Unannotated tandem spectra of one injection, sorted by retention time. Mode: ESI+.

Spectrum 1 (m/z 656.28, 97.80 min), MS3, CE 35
1. 209.1387 321
2. 255.6428 190
3. 270.2751 404
4. 372.9453 160
5. 462.9490 183
6. 464.3184 348
7. 490.3090 187
8. 533.1508 209
9. 550.2933 151
10. 551.1680 494
11. 552.1357 1000
12. 567.1729 302
13. 611.7072 168
14. 638.3383 277

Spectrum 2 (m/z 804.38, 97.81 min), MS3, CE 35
1. 355.1083 373
2. 364.2744 473
3. 373.1780 112
4. 417.2588 243
5. 609.1105 351
6. 685.3443 201
7. 698.2064 212
8. 699.0597 231
9. 700.3885 1000
10. 715.3111 142
11. 785.9522 252

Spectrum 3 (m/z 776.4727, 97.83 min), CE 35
1. 329.1993 30
2. 478.2492 45
3. 524.1426 47
4. 551.1795 33
5. 552.1552 29
6. 612.1051 48
7. 655.3053 141
8. 656.3207 534
9. 715.9882 24
10. 741.1330 38
11. 759.2371 142
12. 760.3585 1000

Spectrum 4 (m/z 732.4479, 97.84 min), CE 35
1. 329.4033 54
2. 477.3121 48
3. 507.5058 122
4. 520.9235 30
5. 567.0908 57
6. 593.0735 21
7. 593.7963 22
8. 610.7244 27
9. 611.3351 912
10. 671.7317 33
11. 682.5167 57
12. 715.1992 1000

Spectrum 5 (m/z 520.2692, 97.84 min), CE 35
1. 293.0586 22
2. 324.8853 29
3. 370.1982 68
4. 384.2592 39
5. 451.3562 22
6. 489.7097 547
7. 490.3580 1000
8. 503.5571 27

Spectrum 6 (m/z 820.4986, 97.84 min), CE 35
1. 319.0541 29
2. 329.1776 33
3. 330.1382 29
4. 374.1799 48
5. 433.3778 30
6. 477.2868 47
7. 478.3385 54
8. 595.3008 60
9. 596.2650 39
10. 656.0022 109
11. 699.3040 474
12. 700.3950 723
13. 803.3076 542
14. 804.2619 1000

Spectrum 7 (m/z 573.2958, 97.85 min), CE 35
1. 248.8806 79
2. 251.1207 88
3. 264.0358 241
4. 291.2910 122
5. 333.3836 200
6. 353.6636 259
7. 359.2835 62
8. 369.3283 559
9. 383.3865 79
10. 384.3342 337
11. 489.0097 164
12. 490.3583 1000
13. 543.1776 199
14. 556.3680 583

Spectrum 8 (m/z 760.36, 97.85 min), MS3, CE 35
1. 328.8988 110
2. 371.8691 49
3. 374.0153 38
4. 417.1119 45
5. 418.9707 43
6. 445.3728 36
7. 476.5782 134
8. 524.3890 120
9. 551.4533 52
10. 552.3374 48
11. 567.2713 57
12. 612.2968 38
13. 655.3390 283
14. 656.2819 1000

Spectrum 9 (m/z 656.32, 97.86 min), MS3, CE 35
1. 226.1002 190
2. 254.7126 277
3. 265.2443 250
4. 269.1918 61
5. 313.2456 146
6. 328.2964 52
7. 374.1492 233
8. 508.4909 139
9. 550.3939 110
10. 552.3388 1000
11. 567.0617 134
12. 568.1343 88
13. 638.1343 162

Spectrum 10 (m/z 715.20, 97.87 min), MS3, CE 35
1. 295.3015 476
2. 311.2021 674
3. 373.3038 302
4. 477.4541 338
5. 506.8992 664
6. 611.1395 1000

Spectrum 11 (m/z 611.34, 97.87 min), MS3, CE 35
1. 225.4247 30
2. 269.2776 29
3. 295.2173 21
4. 313.1629 97
5. 373.2053 57
6. 401.3853 83
7. 416.8658 33
8. 419.2374 47
9. 461.4637 59
10. 488.7502 45
11. 507.2456 1000
12. 567.1388 67

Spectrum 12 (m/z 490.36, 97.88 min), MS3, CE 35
1. 157.2803 80
2. 203.8325 81
3. 207.7306 345
4. 228.9875 64
5. 247.3235 204
6. 247.9813 1000
7. 265.7777 313
8. 293.1048 793
9. 368.2141 150
10. 369.2103 494
11. 370.2368 449
12. 382.8614 119
13. 383.9930 196
14. 472.2253 130

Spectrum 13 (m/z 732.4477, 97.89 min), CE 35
1. 311.2684 22
2. 329.1742 30
3. 375.0632 26
4. 477.1556 56
5. 507.2325 64
6. 611.2919 669
7. 697.0229 20
8. 715.2498 1000

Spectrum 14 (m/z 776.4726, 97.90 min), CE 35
1. 478.2947 43
2. 551.1642 29
3. 655.3430 89
4. 656.4255 458
5. 740.9234 22
6. 760.2689 1000

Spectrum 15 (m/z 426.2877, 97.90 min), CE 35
1. 137.1758 149
2. 144.8629 281
3. 146.9918 132
4. 223.2059 143
5. 263.1926 364
6. 339.3365 510
7. 354.1780 167
8. 362.7406 121
9. 371.9727 170
10. 381.2117 143
11. 389.8326 196
12. 390.8196 337
13. 407.3292 163
14. 408.3593 1000

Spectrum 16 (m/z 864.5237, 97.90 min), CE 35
1. 327.3047 48
2. 329.3571 86
3. 344.9610 32
4. 373.3671 73
5. 375.2222 129
6. 522.8641 48
7. 548.7971 31
8. 570.5795 74
9. 639.0651 122
10. 639.8645 51
11. 743.4307 708
12. 784.1774 37
13. 803.5659 187
14. 847.3198 1000

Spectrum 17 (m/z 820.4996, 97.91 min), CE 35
1. 252.2319 58
2. 313.2343 53
3. 375.2200 116
4. 432.6867 55
5. 477.3831 210
6. 521.2136 139
7. 596.0629 74
8. 610.5085 60
9. 655.4681 125
10. 699.4719 460
11. 700.3346 527
12. 760.5876 86
13. 803.4709 860
14. 804.4839 1000

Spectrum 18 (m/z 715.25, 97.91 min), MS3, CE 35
1. 264.6545 160
2. 319.1561 194
3. 329.3957 122
4. 335.7086 77
5. 373.3323 82
6. 392.0895 89
7. 401.2213 72
8. 507.3813 513
9. 523.2300 197
10. 611.2570 1000
11. 697.8315 156

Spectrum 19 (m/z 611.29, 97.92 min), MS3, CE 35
1. 211.3158 47
2. 216.9370 40
3. 269.1780 49
4. 310.9800 51
5. 313.1142 53
6. 339.5008 73
7. 357.2698 132
8. 373.4255 58
9. 375.4036 76
10. 384.7305 61
11. 403.1361 38
12. 419.4931 72
13. 489.3077 81
14. 507.3629 1000

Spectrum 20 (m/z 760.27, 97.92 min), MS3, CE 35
1. 269.0497 24
2. 311.2390 43
3. 330.1973 71
4. 399.4618 22
5. 507.0328 42
6. 551.4678 49
7. 552.3041 127
8. 567.0864 37
9. 612.0912 71
10. 655.0955 441
11. 656.3173 1000
12. 672.2751 82
13. 716.2180 51

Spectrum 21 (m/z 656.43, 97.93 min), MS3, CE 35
1. 264.9377 552
2. 266.2557 1000
3. 374.1575 500
4. 402.2753 992
5. 550.2770 396

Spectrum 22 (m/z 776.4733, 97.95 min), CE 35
1. 329.3202 29
2. 477.3130 45
3. 551.1920 59
4. 567.3978 31
5. 653.1838 24
6. 655.3233 606
7. 759.2404 1000
8. 759.9473 21

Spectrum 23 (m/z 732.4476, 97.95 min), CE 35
1. 477.2493 26
2. 507.3088 114
3. 567.1812 50
4. 611.3167 782
5. 715.2807 1000

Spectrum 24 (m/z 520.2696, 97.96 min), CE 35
1. 367.3577 23
2. 369.1368 50
3. 489.0547 1000
4. 489.6893 22

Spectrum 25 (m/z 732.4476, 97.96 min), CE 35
1. 477.0491 31
2. 478.1462 68
3. 507.0716 30
4. 508.3372 69
5. 521.1547 27
6. 524.2123 45
7. 547.3803 29
8. 611.2354 493
9. 612.3262 550
10. 715.3043 1000
11. 716.2893 835

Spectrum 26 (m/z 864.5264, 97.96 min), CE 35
1. 265.1109 26
2. 313.2022 70
3. 329.4015 66
4. 353.1605 68
5. 373.3008 48
6. 397.2037 22
7. 520.9257 33
8. 522.9686 20
9. 639.5504 41
10. 699.2029 65
11. 703.5939 44
12. 739.1205 22
13. 743.3052 446
14. 847.3217 1000

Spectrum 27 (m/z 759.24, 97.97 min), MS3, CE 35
1. 200.1018 85
2. 313.3925 99
3. 329.4355 522
4. 355.1390 197
5. 399.0807 135
6. 477.5989 191
7. 551.2669 260
8. 627.3619 412
9. 655.3712 1000
10. 715.5522 71

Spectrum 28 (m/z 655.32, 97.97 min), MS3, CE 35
1. 234.8594 50
2. 255.2378 58
3. 267.3037 55
4. 313.0128 80
5. 329.0015 104
6. 357.3053 46
7. 373.2216 41
8. 374.9872 55
9. 443.4542 60
10. 445.1885 138
11. 463.1252 118
12. 549.4680 146
13. 551.2839 1000
14. 611.1785 183

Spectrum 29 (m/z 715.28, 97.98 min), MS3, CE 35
1. 329.4248 107
2. 403.3555 54
3. 417.1329 34
4. 463.0297 94
5. 477.7127 99
6. 507.2358 254
7. 523.1232 84
8. 567.1861 39
9. 611.1600 1000
10. 611.8182 136

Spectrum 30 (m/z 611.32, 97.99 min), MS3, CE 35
1. 225.2983 189
2. 227.2851 36
3. 251.1381 28
4. 255.3064 20
5. 313.3907 63
6. 329.1387 29
7. 373.2766 86
8. 401.0961 33
9. 403.2085 44
10. 416.8153 38
11. 460.8609 32
12. 463.3804 93
13. 507.3362 1000
14. 567.2291 74

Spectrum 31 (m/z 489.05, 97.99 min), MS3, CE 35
1. 172.9519 265
2. 184.9582 134
3. 203.0782 312
4. 214.9377 231
5. 229.0289 603
6. 233.0366 156
7. 245.1541 258
8. 247.1440 285
9. 263.2199 119
10. 265.3121 223
11. 293.0541 1000
12. 338.9622 213
13. 369.3068 478
14. 383.2657 172

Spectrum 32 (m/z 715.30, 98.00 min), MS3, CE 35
1. 373.2155 55
2. 423.1010 187
3. 507.4186 359
4. 523.1569 263
5. 611.0297 1000
6. 611.6890 222
7. 612.6926 115
8. 671.1316 192
9. 697.0346 693

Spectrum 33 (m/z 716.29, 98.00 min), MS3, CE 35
1. 298.5525 55
2. 335.2820 48
3. 416.8217 93
4. 433.3530 41
5. 477.0648 30
6. 506.5670 385
7. 507.3377 68
8. 508.2222 92
9. 547.3593 44
10. 611.2466 1000
11. 612.4636 256
12. 628.6387 28
13. 671.7067 36

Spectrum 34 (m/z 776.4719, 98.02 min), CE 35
1. 313.0821 36
2. 375.4293 28
3. 477.3901 48
4. 551.3406 118
5. 567.2598 24
6. 611.3087 42
7. 637.3093 24
8. 655.2162 750
9. 715.2195 23
10. 741.5452 26
11. 759.3315 1000

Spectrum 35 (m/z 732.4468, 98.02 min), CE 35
1. 329.4006 32
2. 339.0542 21
3. 373.2229 20
4. 506.9854 194
5. 508.5925 32
6. 523.2324 27
7. 578.6265 44
8. 611.3903 563
9. 612.3821 415
10. 616.2165 46
11. 651.0718 25
12. 671.2686 21
13. 715.2823 589
14. 716.3845 1000

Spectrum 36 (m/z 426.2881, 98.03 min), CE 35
1. 144.1390 93
2. 170.8716 113
3. 193.0276 194
4. 197.9546 82
5. 244.9379 94
6. 255.7695 94
7. 263.1778 88
8. 279.8434 130
9. 281.3317 126
10. 363.0582 96
11. 391.1710 139
12. 407.3147 180
13. 408.2910 1000
14. 409.2021 160

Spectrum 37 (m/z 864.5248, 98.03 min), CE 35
1. 295.1611 68
2. 329.3224 43
3. 373.3644 51
4. 415.3498 53
5. 477.1952 52
6. 521.1597 39
7. 611.2535 41
8. 639.3496 42
9. 653.1329 42
10. 699.3605 47
11. 743.2878 780
12. 803.4528 36
13. 846.5148 77
14. 847.3289 1000

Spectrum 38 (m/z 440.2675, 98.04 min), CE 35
1. 134.9594 61
2. 181.2226 101
3. 213.0331 94
4. 243.1744 99
5. 281.1089 141
6. 327.2731 159
7. 338.9235 158
8. 365.9062 76
9. 384.4476 86
10. 391.3473 356
11. 399.2715 90
12. 404.9534 102
13. 422.2718 1000
14. 423.3250 496

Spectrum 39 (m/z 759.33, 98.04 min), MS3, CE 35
1. 339.3492 98
2. 371.1956 54
3. 477.1888 40
4. 496.8427 49
5. 507.0184 27
6. 520.2777 59
7. 523.0171 37
8. 533.0701 31
9. 551.2499 100
10. 567.0439 40
11. 611.2446 46
12. 655.2927 1000

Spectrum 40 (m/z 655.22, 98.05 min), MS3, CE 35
1. 225.1582 170
2. 227.0609 187
3. 279.2964 188
4. 359.4259 124
5. 373.4512 1000
6. 375.3180 714
7. 401.2473 386
8. 463.1344 671
9. 551.2159 782
10. 567.2980 367

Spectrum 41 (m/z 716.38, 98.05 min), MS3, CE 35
1. 316.1820 112
2. 329.2028 70
3. 374.2475 66
4. 402.3839 54
5. 403.3566 40
6. 508.0253 214
7. 567.2346 152
8. 611.2298 307
9. 612.2150 1000

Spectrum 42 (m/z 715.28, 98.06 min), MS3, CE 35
1. 225.2886 37
2. 313.3432 75
3. 329.2252 58
4. 507.3561 186
5. 611.2320 1000
6. 697.4448 64

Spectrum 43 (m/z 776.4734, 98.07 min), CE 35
1. 265.0605 23
2. 307.1891 25
3. 329.1631 51
4. 355.4074 23
5. 477.2374 42
6. 549.1296 45
7. 551.3074 96
8. 567.3293 64
9. 610.9792 76
10. 655.3155 776
11. 741.0588 29
12. 757.7968 25
13. 758.7453 71
14. 759.3715 1000

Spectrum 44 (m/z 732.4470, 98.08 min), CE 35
1. 313.2628 66
2. 374.6849 29
3. 401.9198 31
4. 478.4524 25
5. 504.3815 31
6. 507.2709 46
7. 508.6149 27
8. 523.9327 29
9. 592.2748 28
10. 611.1859 831
11. 612.1689 741
12. 659.0236 38
13. 715.2872 1000
14. 716.3630 838

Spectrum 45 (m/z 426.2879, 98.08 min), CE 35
1. 175.1343 78
2. 223.0812 56
3. 225.2640 56
4. 227.8758 51
5. 332.2499 134
6. 334.2335 47
7. 337.3889 66
8. 383.4070 145
9. 390.2606 304
10. 391.1831 414
11. 395.4352 143
12. 408.1042 1000
13. 409.2929 216
14. 415.3260 124

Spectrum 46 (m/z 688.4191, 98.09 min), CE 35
1. 228.2442 35
2. 269.1812 33
3. 301.1543 37
4. 353.2549 65
5. 463.3386 165
6. 469.3168 29
7. 477.3427 44
8. 521.3017 36
9. 565.4309 39
10. 567.1437 1000
11. 603.9176 35
12. 639.4481 76
13. 670.8255 345
14. 671.4305 826

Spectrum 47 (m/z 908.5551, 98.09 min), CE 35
1. 329.2524 231
2. 373.1449 61
3. 477.1754 51
4. 567.2589 77
5. 655.4918 87
6. 665.3609 75
7. 699.3128 148
8. 741.2282 133
9. 785.5417 54
10. 787.2891 423
11. 847.5624 53
12. 862.2554 61
13. 891.1044 1000
14. 891.7718 310

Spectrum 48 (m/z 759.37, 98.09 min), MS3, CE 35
1. 225.3911 59
2. 373.1503 37
3. 401.3162 94
4. 415.4836 85
5. 445.0596 342
6. 463.4173 62
7. 475.3530 103
8. 477.4818 71
9. 506.7950 45
10. 521.0215 392
11. 551.2685 283
12. 655.2340 1000
13. 671.1152 81
14. 715.1044 34

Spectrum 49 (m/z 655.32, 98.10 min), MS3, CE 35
1. 223.3331 48
2. 269.2726 41
3. 297.3192 48
4. 305.2595 43
5. 359.2955 30
6. 373.0425 150
7. 392.9349 85
8. 417.2481 85
9. 533.0750 88
10. 551.2182 1000
11. 551.9424 110
12. 567.3760 135

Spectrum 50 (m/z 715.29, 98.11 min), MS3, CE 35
1. 308.8483 32
2. 312.7688 87
3. 373.2696 98
4. 507.1987 113
5. 611.2665 1000
6. 671.3212 98
7. 678.8355 49
8. 697.0353 125

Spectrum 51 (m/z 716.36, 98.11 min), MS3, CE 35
1. 251.3361 257
2. 311.8304 284
3. 314.9537 105
4. 329.3175 391
5. 401.4888 113
6. 416.0925 376
7. 446.1002 141
8. 477.9589 260
9. 507.5209 106
10. 508.2696 397
11. 522.1188 289
12. 611.0967 710
13. 612.1896 1000
14. 671.2809 163

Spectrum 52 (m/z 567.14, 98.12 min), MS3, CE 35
1. 269.1132 34
2. 322.8032 31
3. 359.1199 31
4. 373.0783 40
5. 463.1845 1000

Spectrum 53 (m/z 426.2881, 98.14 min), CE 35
1. 171.0217 177
2. 225.9840 252
3. 239.2973 166
4. 246.3112 320
5. 257.0090 168
6. 276.7991 237
7. 279.0541 183
8. 281.1970 156
9. 303.0792 150
10. 366.2873 211
11. 385.1155 566
12. 390.2721 287
13. 407.2816 338
14. 408.3012 1000

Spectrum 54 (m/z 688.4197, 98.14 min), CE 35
1. 329.2537 24
2. 371.9745 30
3. 373.3321 36
4. 463.2964 91
5. 567.2809 864
6. 670.6445 65
7. 671.3082 1000

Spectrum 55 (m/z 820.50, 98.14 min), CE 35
1. 251.1219 25
2. 329.3235 26
3. 463.3415 29
4. 476.8908 34
5. 506.9836 38
6. 523.0145 29
7. 567.2560 37
8. 592.9053 51
9. 595.2730 72
10. 611.1759 35
11. 655.2750 26
12. 699.3119 365
13. 759.3021 20
14. 803.3181 1000

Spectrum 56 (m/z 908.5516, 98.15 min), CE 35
1. 329.1642 152
2. 353.1015 89
3. 354.9191 65
4. 429.2642 105
5. 477.3230 92
6. 481.4240 96
7. 597.4414 85
8. 699.2173 148
9. 784.9357 112
10. 787.3206 501
11. 847.5286 95
12. 880.6328 68
13. 890.7406 323
14. 891.4404 1000

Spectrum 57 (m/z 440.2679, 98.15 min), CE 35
1. 149.0034 281
2. 204.0853 330
3. 274.1145 440
4. 277.1775 307
5. 285.1008 1000
6. 303.8011 348
7. 353.3202 504
8. 357.2756 491
9. 374.0315 399
10. 403.8321 748
11. 409.2954 553
12. 422.3661 557

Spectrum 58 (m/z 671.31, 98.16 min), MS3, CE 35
1. 226.8660 64
2. 257.3235 20
3. 373.3416 25
4. 375.1662 59
5. 443.2793 43
6. 463.1923 245
7. 567.1279 1000
8. 567.8677 27

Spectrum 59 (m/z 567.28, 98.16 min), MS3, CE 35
1. 349.4555 32
2. 359.3220 45
3. 463.2431 1000

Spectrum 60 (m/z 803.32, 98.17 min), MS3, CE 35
1. 489.3250 311
2. 595.4631 1000
3. 698.9539 283
4. 759.3379 514

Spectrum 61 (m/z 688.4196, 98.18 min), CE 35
1. 373.3433 25
2. 463.4190 154
3. 567.3420 1000
4. 670.6460 56
5. 671.2618 982

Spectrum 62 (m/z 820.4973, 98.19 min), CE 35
1. 251.3177 86
2. 309.2921 27
3. 327.1964 29
4. 357.1862 34
5. 476.9473 56
6. 551.5922 46
7. 595.5525 71
8. 610.9168 57
9. 680.8629 21
10. 698.7156 141
11. 699.3309 474
12. 784.8391 26
13. 803.2520 1000
14. 803.8611 21

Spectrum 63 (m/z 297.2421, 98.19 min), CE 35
1. 138.8271 67
2. 152.8858 24
3. 197.0301 193
4. 211.0397 74
5. 239.2027 260
6. 252.9512 77
7. 255.1818 33
8. 261.1840 55
9. 279.2834 1000
10. 280.1314 29

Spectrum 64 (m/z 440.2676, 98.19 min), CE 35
1. 151.0807 165
2. 187.1716 139
3. 261.1030 241
4. 277.2069 212
5. 339.2553 276
6. 341.2211 172
7. 366.2855 139
8. 386.2740 155
9. 397.7857 155
10. 399.4801 160
11. 404.2450 150
12. 409.2500 143
13. 421.7961 390
14. 422.4378 1000

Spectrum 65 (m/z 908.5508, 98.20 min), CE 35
1. 254.7398 200
2. 373.1707 129
3. 429.3045 47
4. 455.1686 243
5. 457.4236 117
6. 477.3627 249
7. 548.8984 160
8. 567.0391 121
9. 639.2945 96
10. 786.8475 496
11. 848.6666 72
12. 891.2682 1000

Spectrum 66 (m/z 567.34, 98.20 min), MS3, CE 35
1. 177.1978 122
2. 227.2896 60
3. 259.8412 33
4. 355.3801 55
5. 359.1564 71
6. 373.2283 153
7. 392.6121 154
8. 419.2939 45
9. 463.2227 1000

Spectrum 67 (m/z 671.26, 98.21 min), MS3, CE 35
1. 356.8798 25
2. 359.0494 25
3. 459.2041 27
4. 463.1332 191
5. 476.8565 56
6. 567.1944 1000

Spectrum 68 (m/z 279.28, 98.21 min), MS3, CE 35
1. 105.0127 123
2. 109.1766 53
3. 111.1176 132
4. 136.8839 103
5. 163.1954 134
6. 169.0516 143
7. 183.0206 136
8. 203.0277 224
9. 209.3782 96
10. 221.1449 1000
11. 233.0184 100
12. 237.2756 327
13. 243.0789 192
14. 261.3204 155

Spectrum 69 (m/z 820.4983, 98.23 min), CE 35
1. 313.1387 21
2. 353.2118 25
3. 477.2222 38
4. 521.2229 22
5. 523.4200 22
6. 583.4438 26
7. 595.2942 50
8. 697.2283 33
9. 699.3536 609
10. 759.1971 43
11. 803.3879 1000

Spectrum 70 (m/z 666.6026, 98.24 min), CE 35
1. 399.3849 97
2. 400.3049 1000
3. 428.3235 348
4. 486.2894 422
5. 554.1622 109
6. 584.4759 391
7. 610.2139 182
8. 625.7537 531
9. 648.6201 560
10. 649.2336 359

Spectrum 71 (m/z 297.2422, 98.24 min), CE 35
1. 139.0247 64
2. 197.0981 257
3. 209.2408 37
4. 211.0562 89
5. 221.2478 65
6. 224.8514 26
7. 237.2427 37
8. 239.2895 232
9. 252.9957 21
10. 255.2177 30
11. 261.3086 53
12. 279.2745 1000

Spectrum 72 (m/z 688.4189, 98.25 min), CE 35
1. 221.9304 52
2. 300.9644 34
3. 329.1044 39
4. 373.2161 34
5. 375.3167 52
6. 409.1901 44
7. 421.4213 42
8. 434.3082 45
9. 448.9072 30
10. 463.0620 106
11. 567.0587 310
12. 568.1370 913
13. 671.5579 571
14. 672.3475 1000

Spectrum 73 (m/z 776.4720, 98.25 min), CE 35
1. 329.3317 50
2. 330.2062 33
3. 505.9872 53
4. 518.4516 34
5. 521.9127 67
6. 549.2077 31
7. 551.0694 40
8. 552.4369 275
9. 568.2174 54
10. 638.3318 48
11. 656.3061 492
12. 716.3160 93
13. 759.4230 441
14. 760.3687 1000

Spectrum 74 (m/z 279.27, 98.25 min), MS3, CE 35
1. 92.8969 268
2. 108.9960 504
3. 121.2024 376
4. 132.9784 279
5. 169.7088 160
6. 197.0619 387
7. 203.1268 195
8. 217.1353 172
9. 221.2351 1000
10. 237.2025 594
11. 261.3360 966

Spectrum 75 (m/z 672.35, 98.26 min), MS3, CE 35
1. 311.5671 55
2. 382.7911 55
3. 396.9003 35
4. 463.2726 87
5. 464.2323 63
6. 477.8915 61
7. 523.6390 45
8. 566.5005 59
9. 567.2465 140
10. 568.2592 1000

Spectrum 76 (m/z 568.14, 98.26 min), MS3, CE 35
1. 314.3628 347
2. 359.2126 139
3. 463.3302 617
4. 464.2380 1000

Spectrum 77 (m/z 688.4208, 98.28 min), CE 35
1. 300.9533 25
2. 397.2750 22
3. 463.1873 62
4. 464.1611 79
5. 478.2622 27
6. 521.2042 24
7. 567.2600 287
8. 568.2890 621
9. 671.2859 417
10. 672.2394 1000

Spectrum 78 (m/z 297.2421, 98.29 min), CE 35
1. 122.8770 40
2. 139.1234 101
3. 197.1805 184
4. 210.8707 36
5. 231.1812 22
6. 239.2232 297
7. 261.1627 51
8. 279.2705 1000

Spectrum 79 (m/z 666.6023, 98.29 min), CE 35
1. 356.3227 455
2. 578.4111 824
3. 609.5662 1000
4. 648.8502 534
5. 649.9973 312

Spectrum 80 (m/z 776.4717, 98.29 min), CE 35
1. 253.1020 64
2. 326.9633 45
3. 356.2769 46
4. 393.8395 41
5. 464.1138 63
6. 478.1760 69
7. 507.1582 46
8. 550.4417 36
9. 655.0888 139
10. 656.3077 585
11. 673.7844 37
12. 691.1642 31
13. 740.6465 53
14. 760.3379 1000

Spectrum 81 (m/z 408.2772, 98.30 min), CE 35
1. 161.0896 154
2. 169.0275 328
3. 185.1155 299
4. 195.0587 157
5. 215.1299 162
6. 241.2413 207
7. 313.2941 455
8. 318.9586 196
9. 355.3876 167
10. 359.1350 377
11. 377.2429 630
12. 390.3455 1000
13. 391.0871 360
14. 393.0363 186

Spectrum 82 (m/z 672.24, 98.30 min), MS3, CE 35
1. 213.0105 36
2. 254.4389 29
3. 265.3270 96
4. 276.9069 77
5. 328.9507 74
6. 374.1299 137
7. 463.4526 121
8. 464.3690 32
9. 477.4422 184
10. 567.2684 274
11. 568.1886 1000

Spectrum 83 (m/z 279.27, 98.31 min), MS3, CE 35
1. 95.0319 225
2. 109.0960 85
3. 111.0107 99
4. 123.2399 121
5. 155.3188 82
6. 177.2523 78
7. 183.1098 249
8. 203.2319 424
9. 209.3103 77
10. 221.2024 1000
11. 233.2842 79
12. 237.1624 221
13. 243.3367 193
14. 261.3090 437

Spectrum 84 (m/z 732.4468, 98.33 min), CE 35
1. 329.1829 32
2. 507.2142 70
3. 611.2916 930
4. 700.6194 40
5. 715.3041 1000

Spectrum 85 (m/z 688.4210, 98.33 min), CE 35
1. 330.3637 36
2. 357.7758 26
3. 441.1437 23
4. 463.3392 28
5. 464.0563 68
6. 567.2700 357
7. 568.2310 675
8. 628.4208 30
9. 670.3995 32
10. 671.4931 490
11. 672.3174 1000

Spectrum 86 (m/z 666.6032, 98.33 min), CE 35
1. 387.2581 137
2. 426.1680 138
3. 602.9824 1000

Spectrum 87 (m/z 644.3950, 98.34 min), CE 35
1. 257.1156 57
2. 327.2487 22
3. 389.1666 41
4. 419.1216 44
5. 459.1240 35
6. 462.9528 37
7. 495.4724 25
8. 523.3393 1000
9. 626.4667 134
10. 627.2255 972

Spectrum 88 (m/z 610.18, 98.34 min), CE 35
1. 220.9937 103
2. 266.8830 84
3. 281.0226 44
4. 327.2856 108
5. 355.2294 1000
6. 371.0037 84
7. 401.3495 53
8. 566.4405 37
9. 591.4125 81
10. 592.2231 65
11. 593.4595 85

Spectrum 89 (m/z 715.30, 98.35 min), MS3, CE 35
1. 329.3067 173
2. 331.0735 37
3. 373.3870 161
4. 419.2719 57
5. 507.0433 248
6. 507.6526 130
7. 609.4315 71
8. 611.3261 1000
9. 643.6922 27
10. 669.1468 53
11. 697.1208 29
12. 699.2247 128

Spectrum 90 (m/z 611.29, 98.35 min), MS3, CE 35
1. 253.2199 62
2. 269.1832 74
3. 313.2222 147
4. 357.2099 27
5. 373.4137 129
6. 375.3052 136
7. 403.5793 36
8. 463.4097 136
9. 507.3213 1000
10. 523.0930 26
11. 566.9875 82
12. 592.9451 85

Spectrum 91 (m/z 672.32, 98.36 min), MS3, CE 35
1. 463.0024 101
2. 464.5244 146
3. 494.4764 37
4. 567.3685 79
5. 568.3018 1000

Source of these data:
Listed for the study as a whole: food metagenome, blank sample
Mass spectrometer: LTQ-FT (Thermo Fisher Scientific)
This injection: organism: food metagenome; food: Liquid milk
Study: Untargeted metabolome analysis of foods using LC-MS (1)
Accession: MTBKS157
